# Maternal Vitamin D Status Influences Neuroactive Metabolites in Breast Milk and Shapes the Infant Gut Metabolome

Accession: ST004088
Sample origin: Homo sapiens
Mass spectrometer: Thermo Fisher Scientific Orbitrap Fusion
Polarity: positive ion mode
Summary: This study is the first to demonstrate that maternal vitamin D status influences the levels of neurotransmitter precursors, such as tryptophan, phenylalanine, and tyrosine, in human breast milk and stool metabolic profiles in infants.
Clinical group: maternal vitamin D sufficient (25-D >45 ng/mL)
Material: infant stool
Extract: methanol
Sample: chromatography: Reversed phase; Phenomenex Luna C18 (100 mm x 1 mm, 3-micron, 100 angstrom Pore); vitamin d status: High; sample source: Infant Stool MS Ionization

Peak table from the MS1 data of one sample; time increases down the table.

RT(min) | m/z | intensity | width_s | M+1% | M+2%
1.43 | 214.9176 | 1.9e4 | 12 | - | -
1.44 | 231.1161 | 2.2e4 | 9 | - | -
1.45 | 173.6079 | 3.1e4 | 14 | - | -
1.45 | 255.9441 | 2.7e4 | 11 | - | -
1.45 | 146.1652 | 2.2e4 | 13 | - | -
1.46 | 188.1757 | 1.0e5 | 12 | 10 | -
1.46 | 210.1161 | 2.3e4 | 12 | - | -
1.46 | 330.9307 | 2.3e4 | 10 | - | -
1.46 | 311.1171 | 1.9e4 | 14 | - | -
1.47 | 148.1162 | 8.2e4 | 14 | - | -
1.47 | 371.3287 | 7.5e4 | 9 | - | -
1.47 | 310.0369 | 5.7e4 | 8 | 27 | 34
1.48 | 301.0730 | 2.9e4 | 8 | - | -
1.48 | 196.5356 | 2.3e4 | 8 | - | -
1.49 | 287.2440 | 1.0e5 | 11 | 17 | -
1.49 | 129.0546 | 9.1e4 | 3 | - | -
1.49 | 315.1483 | 7.2e4 | 9 | 16 | -
1.49 | 371.3291 | 6.2e4 | 10 | - | -
1.49 | 133.0972 | 5.8e4 | 18 | - | -
1.49 | 265.1117 | 5.6e4 | 13 | - | -
1.49 | 250.9499 | 4.8e4 | 8 | 23 | 25
1.49 | 266.9274 | 3.6e4 | 8 | - | -
1.49 | 386.9245 | 3.1e4 | 8 | - | -
1.49 | 240.0291 | 2.8e4 | 10 | - | -
1.49 | 231.0652 | 2.4e4 | 9 | - | -
1.49 | 175.1441 | 1.8e4 | 14 | - | -
1.50 | 246.1811 | 6.7e4 | 19 | - | -
1.50 | 216.1246 | 6.4e4 | 11 | - | -
1.50 | 318.9371 | 5.5e4 | 8 | 26 | 27
1.50 | 237.0696 | 3.6e4 | 8 | - | -
1.50 | 342.1393 | 3.5e4 | 15 | - | -
1.50 | 217.1170 | 2.9e4 | 9 | - | -
1.50 | 413.2660 | 2.2e4 | 12 | - | -
1.50 | 356.9058 | 2.0e4 | 7 | - | -
1.51 | 215.0877 | 8.9e4 | 9 | 12 | 14
1.51 | 177.0566 | 6.6e4 | 13 | - | -
1.51 | 129.1023 | 3.3e4 | 25 | - | -
1.51 | 248.0614 | 3.0e4 | 10 | - | -
1.51 | 237.1031 | 2.1e4 | 9 | - | -
1.52 | 224.0516 | 7.7e4 | 9 | 14 | 16
1.52 | 272.9443 | 7.5e4 | 7 | - | -
1.52 | 169.0948 | 6.7e4 | 9 | - | -
1.52 | 189.1598 | 4.2e4 | 14 | - | -
1.52 | 268.9604 | 3.6e4 | 7 | - | -
1.52 | 246.0335 | 3.1e4 | 8 | - | -
1.52 | 170.0924 | 2.6e4 | 16 | - | -
1.52 | 157.0738 | 2.4e4 | 15 | - | -
1.53 | 157.0801 | 1.4e5 | 16 | - | -
1.53 | 226.9514 | 7.1e4 | 7 | - | -
1.53 | 204.9570 | 7.0e4 | 8 | 14 | -
1.53 | 242.9253 | 6.3e4 | 7 | - | -
1.53 | 191.0767 | 5.3e4 | 8 | - | -
1.53 | 110.0965 | 4.5e4 | 11 | - | -
1.53 | 340.9316 | 2.8e4 | 8 | - | -
1.53 | 220.9345 | 2.6e4 | 8 | - | -
1.53 | 305.0569 | 2.5e4 | 6 | - | -
1.53 | 424.8928 | 2.5e4 | 7 | - | -
1.53 | 144.1258 | 2.0e4 | 14 | - | -
1.53 | 454.9116 | 1.9e4 | 6 | - | -
1.53 | 258.8993 | 1.8e4 | 7 | - | -
1.54 | 388.3419 | 9.3e4 | 15 | 30 | -
1.54 | 200.0407 | 5.3e4 | 8 | - | -
1.54 | 288.9182 | 4.7e4 | 7 | - | -
1.54 | 156.1019 | 3.7e4 | 13 | - | -
1.54 | 185.1148 | 3.2e4 | 13 | - | -
1.54 | 408.9189 | 2.6e4 | 7 | - | -
1.54 | 158.9641 | 2.4e4 | 7 | - | -
1.54 | 207.0506 | 2.2e4 | 7 | - | -
1.54 | 216.0145 | 2.2e4 | 8 | - | -
1.56 | 129.0546 | 9.6e4 | 3 | - | -
1.56 | 178.0587 | 9.5e4 | 9 | - | -
1.56 | 138.0914 | 9.2e4 | 15 | 10 | -
1.56 | 164.1282 | 4.2e4 | 12 | - | -
1.56 | 205.1547 | 3.5e4 | 14 | - | -
1.56 | 218.0425 | 2.3e4 | 10 | - | -
1.58 | 288.1189 | 4.5e4 | 15 | - | -
1.58 | 217.1546 | 4.0e4 | 13 | - | -
1.60 | 112.0506 | 4.6e4 | 12 | - | -
1.61 | 143.0816 | 4.9e4 | 11 | - | -
1.62 | 371.3004 | 4.7e4 | 5 | - | -
1.62 | 183.0740 | 2.6e4 | 9 | - | -
1.64 | 144.1020 | 3.2e4 | 22 | - | -
1.64 | 163.1158 | 3.1e4 | 11 | - | -
1.66 | 203.1503 | 5.0e4 | 11 | - | -
1.67 | 177.0870 | 2.0e4 | 14 | - | -
1.68 | 146.1210 | 2.2e4 | 7 | - | -
1.68 | 191.1026 | 2.0e4 | 17 | - | -
1.69 | 100.0758 | 1.4e5 | 10 | 6 | -
1.69 | 216.0353 | 1.9e4 | 6 | - | -
1.69 | 157.0972 | 1.8e4 | 13 | - | -
1.70 | 170.0424 | 3.0e4 | 8 | - | -
1.70 | 284.0642 | 2.3e4 | 5 | - | -
1.70 | 198.0849 | 2.3e4 | 5 | - | -
1.71 | 301.1493 | 3.5e4 | 16 | - | -
1.71 | 268.0903 | 1.9e4 | 6 | - | -
1.73 | 249.0455 | 9.3e4 | 9 | 12 | 13
1.73 | 174.0999 | 6.1e4 | 12 | 19 | -
1.73 | 115.0867 | 2.6e4 | 29 | - | -
1.73 | 256.1114 | 2.5e4 | 12 | - | -
1.73 | 117.0482 | 1.8e4 | 8 | - | -
1.73 | 160.0539 | 1.1e5 | 9 | - | -
1.73 | 124.0757 | 5.4e4 | 9 | - | -
1.73 | 120.0444 | 5.3e4 | 9 | - | -
1.73 | 148.0040 | 4.9e4 | 8 | - | -
1.73 | 488.3940 | 4.3e4 | 12 | - | -
1.73 | 128.0533 | 3.9e4 | 16 | - | -
1.73 | 151.0783 | 3.8e4 | 9 | - | -
1.73 | 241.0310 | 3.3e4 | 14 | - | -
1.73 | 129.0514 | 2.8e4 | 8 | - | -
1.73 | 148.0796 | 2.6e4 | 8 | - | -
1.74 | 265.0230 | 2.2e4 | 9 | - | -
1.75 | 219.0265 | 6.2e4 | 12 | - | -
1.75 | 130.5257 | 1.9e4 | 17 | - | -
1.75 | 148.0559 | 1.8e4 | 12 | - | -
1.76 | 460.3627 | 1.4e5 | 14 | 30 | -
1.76 | 160.1332 | 4.0e4 | 9 | - | -
1.76 | 122.5370 | 3.6e4 | 15 | - | -
1.76 | 118.0882 | 2.6e4 | 7 | - | -
1.76 | 123.5448 | 2.1e4 | 11 | - | -
1.77 | 383.1157 | 9.0e4 | 10 | 13 | -
1.77 | 280.9953 | 7.1e4 | 16 | - | -
1.77 | 171.0764 | 5.8e4 | 11 | - | -
1.77 | 233.0506 | 4.9e4 | 10 | - | -
1.77 | 135.0528 | 3.1e4 | 12 | - | -
1.77 | 148.0568 | 2.9e4 | 13 | - | -
1.77 | 148.0648 | 2.6e4 | 9 | - | -
1.77 | 328.0670 | 2.4e4 | 8 | - | -
1.77 | 233.1132 | 2.0e4 | 10 | - | -
1.77 | 367.1211 | 2.0e4 | 13 | - | -
1.78 | 123.0553 | 1.2e5 | 9 | - | -
1.78 | 132.0656 | 1.1e5 | 14 | - | -
1.78 | 187.0577 | 9.8e4 | 12 | - | -
1.78 | 256.1026 | 9.2e4 | 11 | - | -
1.78 | 273.0750 | 8.1e4 | 10 | - | -
1.78 | 416.2322 | 6.8e4 | 7 | 21 | -
1.78 | 129.0659 | 4.3e4 | 16 | - | -
1.78 | 291.1298 | 3.7e4 | 13 | - | -
1.78 | 231.0645 | 3.2e4 | 10 | - | -
1.78 | 367.1084 | 2.9e4 | 8 | - | -
1.78 | 316.1324 | 2.3e4 | 10 | - | -
1.78 | 508.1174 | 2.1e4 | 9 | - | -
1.78 | 244.0927 | 1.9e4 | 10 | - | -
1.78 | 175.0526 | 1.8e4 | 11 | - | -
1.79 | 151.5802 | 3.2e4 | 9 | - | -
1.79 | 245.0801 | 3.1e4 | 7 | - | -
1.80 | 184.0579 | 9.2e4 | 11 | - | -
1.80 | 192.0467 | 4.9e4 | 12 | - | -
1.80 | 215.0696 | 3.3e4 | 12 | - | -
1.80 | 383.1032 | 3.0e4 | 9 | - | -
1.81 | 131.0532 | 7.8e4 | 14 | - | -
1.81 | 323.1447 | 6.4e4 | 15 | - | -
1.81 | 282.0870 | 5.9e4 | 9 | 27 | -
1.81 | 247.1117 | 5.8e4 | 14 | - | -
1.81 | 270.1005 | 2.5e4 | 11 | - | -
1.81 | 196.5737 | 2.1e4 | 13 | - | -
1.81 | 250.1285 | 2.0e4 | 10 | - | -
1.81 | 490.3731 | 2.0e4 | 15 | - | -
1.82 | 270.1182 | 1.3e5 | 12 | 11 | -
1.82 | 266.0921 | 9.4e4 | 10 | 28 | -
1.82 | 328.1236 | 9.1e4 | 10 | - | -
1.82 | 286.1132 | 7.4e4 | 11 | - | -
1.82 | 192.0554 | 5.4e4 | 10 | - | -
1.82 | 415.0529 | 4.1e4 | 13 | - | -
1.82 | 174.1125 | 3.9e4 | 12 | - | -
1.82 | 246.5652 | 3.9e4 | 7 | - | -
1.82 | 286.1583 | 3.6e4 | 7 | - | -
1.82 | 254.5627 | 3.0e4 | 9 | - | -
1.82 | 149.0266 | 2.9e4 | 13 | - | -
1.82 | 306.0852 | 2.9e4 | 12 | - | -
1.82 | 176.0605 | 2.9e4 | 10 | - | -
1.82 | 276.0164 | 2.4e4 | 19 | - | -
1.82 | 288.0746 | 2.2e4 | 11 | - | -
1.82 | 143.5829 | 2.0e4 | 8 | - | -
1.82 | 121.0539 | 2.0e4 | 7 | - | -
1.82 | 149.0574 | 2.0e4 | 15 | - | -
1.82 | 299.0618 | 1.9e4 | 14 | - | -
1.83 | 198.0873 | 1.3e5 | 10 | - | -
1.83 | 300.1287 | 6.7e4 | 10 | 16 | -
1.83 | 200.0329 | 3.9e4 | 11 | - | -
1.83 | 258.0947 | 3.4e4 | 8 | - | -
1.83 | 171.1039 | 2.5e4 | 7 | - | -
1.84 | 274.0895 | 1.2e5 | 10 | 23 | -
1.84 | 175.0713 | 9.4e4 | 14 | - | -
1.84 | 518.3680 | 4.7e4 | 16 | 35 | -
1.84 | 398.0502 | 4.4e4 | 13 | - | -
1.84 | 309.1291 | 4.2e4 | 16 | - | -
1.84 | 282.0783 | 4.2e4 | 10 | - | -
1.84 | 200.0442 | 4.0e4 | 11 | - | -
1.84 | 298.0619 | 4.0e4 | 9 | - | -
1.84 | 274.0808 | 4.0e4 | 8 | - | -
1.84 | 399.0580 | 3.2e4 | 14 | - | -
1.84 | 262.5402 | 2.2e4 | 7 | - | -
1.84 | 212.5490 | 2.2e4 | 22 | - | -
1.84 | 291.0648 | 2.2e4 | 8 | - | -
1.84 | 372.0993 | 2.0e4 | 12 | - | -
1.85 | 203.1390 | 1.2e5 | 12 | 11 | -
1.85 | 290.0644 | 8.1e4 | 9 | 25 | -
1.85 | 314.1080 | 5.3e4 | 12 | - | -
1.85 | 414.0451 | 5.1e4 | 12 | - | -
1.85 | 219.5939 | 4.3e4 | 23 | - | -
1.85 | 116.0343 | 3.3e4 | 13 | - | -
1.85 | 364.1211 | 3.2e4 | 8 | - | -
1.85 | 197.1033 | 2.6e4 | 22 | - | -
1.85 | 294.0031 | 2.6e4 | 12 | - | -
1.85 | 274.0695 | 2.5e4 | 9 | - | -
1.85 | 432.1706 | 2.4e4 | 12 | - | -
1.85 | 259.0594 | 2.4e4 | 11 | - | -
1.85 | 356.1237 | 2.3e4 | 11 | - | -
1.85 | 290.0757 | 2.3e4 | 10 | - | -
1.85 | 275.0883 | 2.0e4 | 7 | - | -
1.85 | 329.1440 | 1.9e4 | 10 | - | -
1.85 | 184.5589 | 1.9e4 | 8 | - | -
1.85 | 360.0045 | 1.8e4 | 14 | - | -
1.85 | 438.1799 | 1.8e4 | 22 | - | -
1.85 | 282.0670 | 6.4e4 | 10 | 24 | -
1.85 | 163.0601 | 6.1e4 | 15 | - | -
1.85 | 283.0673 | 2.0e4 | 9 | - | -
1.85 | 191.0276 | 2.0e4 | 9 | - | -
1.87 | 155.0451 | 2.2e4 | 12 | - | -
1.87 | 208.0303 | 2.2e4 | 12 | - | -
1.87 | 325.1127 | 6.6e4 | 12 | - | -
1.87 | 214.0921 | 3.0e4 | 13 | - | -
1.87 | 474.1811 | 2.9e4 | 13 | - | -
1.87 | 165.0758 | 2.8e4 | 16 | - | -
1.88 | 371.3284 | 8.7e4 | 10 | - | -
1.88 | 490.1760 | 4.8e4 | 10 | 21 | -
1.88 | 310.5889 | 2.2e4 | 12 | - | -
1.89 | 198.0972 | 6.2e4 | 16 | - | -
1.90 | 302.6002 | 4.9e4 | 11 | - | -
1.90 | 487.3816 | 3.1e4 | 8 | - | -
1.90 | 248.0957 | 2.7e4 | 12 | - | -
1.91 | 128.1070 | 1.4e5 | 18 | 8 | -
1.91 | 310.1130 | 5.5e4 | 17 | - | -
1.91 | 327.1284 | 3.1e4 | 14 | - | -
1.91 | 302.5915 | 2.8e4 | 11 | - | -
1.92 | 217.1295 | 5.7e4 | 8 | - | -
1.92 | 494.1643 | 2.9e4 | 8 | - | -
1.93 | 228.0978 | 7.0e4 | 9 | - | -
1.93 | 341.1552 | 6.3e4 | 10 | - | -
1.93 | 385.1814 | 2.0e4 | 10 | - | -
1.93 | 546.2020 | 1.8e4 | 15 | - | -
1.94 | 145.0496 | 1.0e5 | 25 | - | -
1.94 | 486.3782 | 9.2e4 | 12 | - | -
1.94 | 203.1026 | 6.5e4 | 13 | - | -
1.94 | 210.0794 | 5.8e4 | 10 | - | -
1.94 | 294.6028 | 5.6e4 | 12 | 35 | -
1.94 | 148.0968 | 4.8e4 | 14 | - | -
1.94 | 212.5686 | 4.2e4 | 9 | - | -
1.94 | 456.0791 | 2.3e4 | 15 | - | -
1.95 | 337.1603 | 1.3e5 | 8 | 16 | -
1.95 | 384.1497 | 9.1e4 | 17 | - | -
1.95 | 355.1346 | 4.3e4 | 12 | - | -
1.95 | 139.0502 | 4.0e4 | 7 | - | -
1.95 | 310.5776 | 3.1e4 | 10 | - | -
1.95 | 302.5802 | 2.4e4 | 8 | - | -
1.95 | 394.1816 | 2.3e4 | 9 | - | -
1.95 | 224.1014 | 1.8e4 | 9 | - | -
1.95 | 146.0812 | 4.7e4 | 24 | - | -
1.95 | 322.0218 | 2.5e4 | 11 | - | -
1.95 | 174.0954 | 2.3e4 | 11 | - | -
1.95 | 311.1447 | 2.3e4 | 10 | - | -
1.95 | 315.1160 | 2.2e4 | 18 | - | -
1.95 | 327.1396 | 2.2e4 | 8 | - | -
1.95 | 228.5435 | 2.0e4 | 8 | - | -
1.95 | 318.5751 | 1.8e4 | 8 | - | -
1.97 | 175.1077 | 1.1e5 | 10 | - | -
1.97 | 323.1134 | 5.2e4 | 8 | 33 | -
1.97 | 344.1280 | 2.4e4 | 16 | - | -
1.97 | 220.5461 | 2.7e4 | 11 | - | -
1.97 | 331.1021 | 2.7e4 | 9 | - | -
1.97 | 220.5574 | 2.2e4 | 10 | - | -
1.97 | 382.1453 | 2.2e4 | 10 | - | -
1.99 | 126.0550 | 7.7e4 | 19 | - | -
1.99 | 343.6267 | 6.0e4 | 15 | - | -
1.99 | 455.0715 | 3.7e4 | 19 | - | -
1.99 | 268.1038 | 3.4e4 | 6 | - | -
1.99 | 233.0818 | 2.4e4 | 16 | - | -
1.99 | 496.0979 | 2.3e4 | 16 | - | -
1.99 | 339.0882 | 2.2e4 | 8 | - | -
1.99 | 235.0923 | 2.1e4 | 18 | - | -
2.00 | 226.0822 | 3.2e4 | 7 | - | -
2.00 | 359.6017 | 2.8e4 | 12 | - | -
2.00 | 351.6155 | 2.5e4 | 17 | - | -
2.00 | 230.0957 | 2.3e4 | 8 | - | -
2.01 | 327.1483 | 6.5e4 | 3 | - | -
2.01 | 176.0917 | 3.6e4 | 26 | - | -
2.01 | 345.1589 | 3.4e4 | 4 | - | -
2.02 | 283.1586 | 1.3e5 | 7 | - | -
2.02 | 256.0815 | 5.4e4 | 9 | - | -
2.02 | 142.0830 | 2.9e4 | 7 | - | -
2.02 | 379.1708 | 2.0e4 | 7 | - | -
2.03 | 371.3287 | 8.4e4 | 7 | - | -
2.03 | 152.0567 | 7.4e4 | 7 | - | -
2.03 | 160.0968 | 6.3e4 | 13 | - | -
2.03 | 443.1865 | 3.0e4 | 10 | - | -
2.05 | 272.1063 | 2.0e4 | 9 | - | -
2.05 | 371.3289 | 7.5e4 | 8 | - | -
2.05 | 151.0836 | 2.2e4 | 2 | - | -
2.05 | 131.0638 | 2.1e4 | 8 | - | -
2.05 | 344.0539 | 1.9e4 | 12 | - | -
2.06 | 158.0812 | 8.5e4 | 15 | - | -
2.06 | 193.0515 | 2.7e4 | 6 | - | -
2.06 | 170.0812 | 1.9e4 | 16 | - | -
2.07 | 206.1023 | 6.6e4 | 11 | - | -
2.07 | 214.0822 | 6.2e4 | 7 | - | -
2.07 | 302.1167 | 6.0e4 | 8 | - | -
2.07 | 284.1426 | 5.4e4 | 11 | - | -
2.07 | 274.0855 | 5.4e4 | 8 | - | -
2.07 | 202.1802 | 4.7e4 | 9 | - | -
2.07 | 286.1583 | 4.6e4 | 9 | - | -
2.07 | 281.1430 | 3.3e4 | 8 | - | -
2.07 | 444.2070 | 2.9e4 | 5 | - | -
2.07 | 186.0910 | 2.7e4 | 10 | - | -
2.07 | 204.1342 | 2.2e4 | 7 | - | -
2.07 | 282.1194 | 2.2e4 | 6 | - | -
2.07 | 284.1615 | 2.2e4 | 6 | - | -
2.07 | 190.1074 | 2.2e4 | 8 | - | -
2.07 | 142.1226 | 2.1e4 | 10 | - | -
2.07 | 173.0669 | 2.0e4 | 7 | - | -
2.07 | 162.0696 | 1.9e4 | 6 | - | -
2.08 | 298.1495 | 8.9e4 | 8 | - | -
2.08 | 270.1634 | 5.2e4 | 9 | - | -
2.08 | 530.2072 | 4.4e4 | 8 | - | -
2.08 | 288.1916 | 4.4e4 | 8 | - | -
2.08 | 178.0936 | 3.8e4 | 9 | - | -
2.08 | 372.1584 | 3.7e4 | 7 | - | -
2.08 | 142.5750 | 3.5e4 | 9 | - | -
2.08 | 188.1281 | 3.3e4 | 9 | - | -
2.08 | 420.1972 | 3.0e4 | 8 | - | -
2.08 | 153.0369 | 2.8e4 | 8 | - | -
2.08 | 292.0849 | 2.6e4 | 14 | - | -
2.08 | 460.2019 | 2.3e4 | 8 | - | -
2.08 | 352.1713 | 2.3e4 | 6 | - | -
2.08 | 150.0840 | 2.3e4 | 5 | - | -
2.08 | 158.0779 | 2.2e4 | 7 | - | -
2.08 | 172.0754 | 2.0e4 | 9 | - | -
2.08 | 371.2905 | 1.9e4 | 8 | - | -
2.08 | 142.0975 | 1.9e4 | 9 | - | -
2.08 | 219.1339 | 1.9e4 | 8 | - | -
2.08 | 285.1743 | 1.8e4 | 9 | - | -
2.08 | 187.1077 | 1.3e5 | 8 | 9 | -
2.08 | 231.1339 | 8.2e4 | 8 | - | -
2.08 | 124.0757 | 8.0e4 | 9 | - | -
2.08 | 208.5961 | 4.3e4 | 11 | - | -
2.08 | 150.5789 | 3.4e4 | 8 | - | -
2.08 | 355.1797 | 3.1e4 | 9 | - | -
2.08 | 330.1480 | 2.8e4 | 9 | - | -
2.08 | 286.1219 | 2.6e4 | 9 | - | -
2.08 | 166.0936 | 2.6e4 | 8 | - | -
2.08 | 236.0851 | 2.5e4 | 9 | - | -
2.08 | 223.0535 | 2.2e4 | 8 | - | -
2.08 | 171.1039 | 2.0e4 | 9 | - | -
2.08 | 202.1187 | 1.8e4 | 8 | - | -
2.09 | 125.0056 | 1.4e5 | 9 | - | -
2.09 | 151.0783 | 1.2e5 | 7 | 17 | -
2.09 | 256.1477 | 9.9e4 | 8 | 13 | -
2.09 | 434.1885 | 9.3e4 | 8 | - | -
2.09 | 128.5494 | 8.5e4 | 9 | - | -
2.09 | 244.2019 | 4.8e4 | 8 | - | -
2.09 | 508.3989 | 4.7e4 | 8 | 42 | -
2.09 | 103.0543 | 4.6e4 | 6 | - | -
2.09 | 163.0502 | 3.7e4 | 9 | - | -
2.09 | 186.6012 | 3.5e4 | 9 | - | -
2.09 | 227.1026 | 3.3e4 | 8 | - | -
2.09 | 393.1257 | 3.2e4 | 8 | - | -
2.09 | 261.1444 | 3.0e4 | 8 | - | -
2.09 | 193.0555 | 2.5e4 | 8 | - | -
2.09 | 119.0833 | 2.4e4 | 6 | - | -
2.10 | 256.1113 | 1.2e5 | 9 | 14 | -
2.10 | 229.1546 | 5.8e4 | 9 | - | -
2.10 | 233.1357 | 3.2e4 | 9 | - | -
2.10 | 215.6040 | 2.9e4 | 9 | - | -
2.10 | 112.0305 | 2.3e4 | 7 | - | -
2.10 | 157.0883 | 2.0e4 | 6 | - | -
2.10 | 241.1005 | 2.0e4 | 7 | - | -
2.10 | 186.5831 | 1.9e4 | 6 | - | -
2.11 | 128.0818 | 7.7e4 | 9 | - | -
2.11 | 241.1546 | 5.2e4 | 10 | - | -
2.11 | 143.5828 | 3.1e4 | 9 | - | -
2.11 | 204.5712 | 2.8e4 | 21 | - | -
2.11 | 213.1290 | 2.1e4 | 10 | - | -
2.11 | 117.0482 | 1.9e4 | 9 | - | -
2.12 | 371.3340 | 2.6e4 | 13 | - | -
2.12 | 214.1041 | 1.9e4 | 7 | - | -
2.14 | 233.0506 | 4.2e4 | 56 | - | -
2.14 | 140.0818 | 3.5e4 | 17 | - | -
2.14 | 245.0768 | 2.2e4 | 11 | - | -
2.14 | 129.1023 | 1.9e4 | 19 | - | -
2.14 | 141.9833 | 1.9e4 | 24 | - | -
2.14 | 274.0897 | 1.8e4 | 7 | - | -
2.15 | 231.0975 | 9.3e4 | 19 | - | -
2.15 | 188.0917 | 3.1e4 | 73 | - | -
2.15 | 286.6053 | 2.9e4 | 21 | - | -
2.15 | 250.9848 | 2.9e4 | 5 | - | -
2.15 | 245.9820 | 2.4e4 | 13 | - | -
2.15 | 439.0767 | 1.9e4 | 26 | - | -
2.15 | 192.9794 | 1.9e4 | 6 | - | -
2.16 | 260.0530 | 1.1e5 | 9 | - | -
2.16 | 393.2973 | 6.9e4 | 19 | 23 | -
2.16 | 153.0407 | 3.7e4 | 8 | - | -
